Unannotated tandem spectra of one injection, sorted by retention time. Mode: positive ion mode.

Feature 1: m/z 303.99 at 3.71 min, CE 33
199.04	0.17
200.29	0.14
218.12	0.03
285.33	0.05
286.71	1.00

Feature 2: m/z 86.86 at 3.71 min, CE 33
68.97	0.01
86.83	1.00

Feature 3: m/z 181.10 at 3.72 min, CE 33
132.12	0.05
133.11	0.59
134.05	1.00
135.04	0.22
149.02	0.03
160.98	0.03
162.00	0.04
163.10	0.14

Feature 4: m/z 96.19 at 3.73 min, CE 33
94.89	0.56
95.77	1.00

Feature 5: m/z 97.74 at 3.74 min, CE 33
54.93	0.01
68.92	0.03
69.90	0.01
97.88	1.00

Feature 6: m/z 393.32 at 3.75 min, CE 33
148.99	0.80
150.01	0.34
151.10	0.04
167.11	0.19
168.08	0.13
175.03	0.06
184.91	0.37
201.12	0.12
203.01	0.66
204.07	0.07
213.11	0.09
215.26	0.05
231.02	0.49
232.43	0.06
233.21	0.07
260.98	1.00
262.02	0.15
273.23	0.35
274.40	0.04
279.07	0.19
280.19	0.37
286.75	0.05
303.26	0.24
333.37	0.21
349.56	0.04
357.13	0.09
358.26	0.05
360.25	0.13
361.20	0.07
362.31	0.09
374.34	0.16
375.27	0.36
376.15	0.06
378.13	0.07
384.33	0.04
385.02	0.06

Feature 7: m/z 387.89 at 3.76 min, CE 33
147.17	0.07
181.13	0.10
182.20	0.14
207.17	0.19
213.10	0.60
214.17	0.10
257.08	0.09
272.87	0.08
285.35	0.09
301.31	0.11
305.24	0.07
313.91	0.15
315.08	0.12
323.18	0.08
325.40	0.07
327.18	0.20
329.29	0.43
331.19	0.07
335.24	0.14
339.24	0.09
341.26	0.26
342.33	0.11
343.67	0.08
345.12	0.07
351.16	0.14
352.20	0.17
352.99	0.09
355.24	0.65
356.27	0.29
359.17	0.15
361.30	0.13
369.06	0.63
370.24	0.79
371.18	1.00
373.42	0.14
378.07	0.08

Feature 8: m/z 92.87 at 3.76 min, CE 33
60.91	0.02
64.00	0.01
93.06	1.00

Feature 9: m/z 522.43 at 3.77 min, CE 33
164.06	0.02
191.97	0.14
193.19	0.05
227.09	0.04
255.17	0.02
311.34	0.03
313.35	0.04
324.25	0.03
325.31	0.03
328.24	0.11
329.27	1.00
330.26	0.19
331.29	0.07
430.39	0.03
457.35	0.03
458.37	0.04
459.38	0.02
502.56	0.03
503.53	0.22
504.39	0.38
505.41	0.23

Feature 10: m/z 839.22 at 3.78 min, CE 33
554.39	0.03
627.51	0.05
659.31	0.47
677.45	0.04
788.52	0.05
789.44	0.09
802.42	0.07
803.50	0.03
819.59	0.03
820.69	0.17
821.30	1.00

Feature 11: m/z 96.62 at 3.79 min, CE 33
68.84	0.01
96.96	1.00

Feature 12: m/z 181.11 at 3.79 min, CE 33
132.01	0.04
133.04	0.59
134.09	1.00
135.04	0.25
148.93	0.04
161.14	0.03
162.16	0.06
163.11	0.16
164.16	0.03

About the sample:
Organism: Nicotiana tabacum
This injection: strain: White Burley; method: LC-MS positive ion mode, Thermo LTQ; material: leaf
Study: M-CMV infected Nicotiana tabacum
Repository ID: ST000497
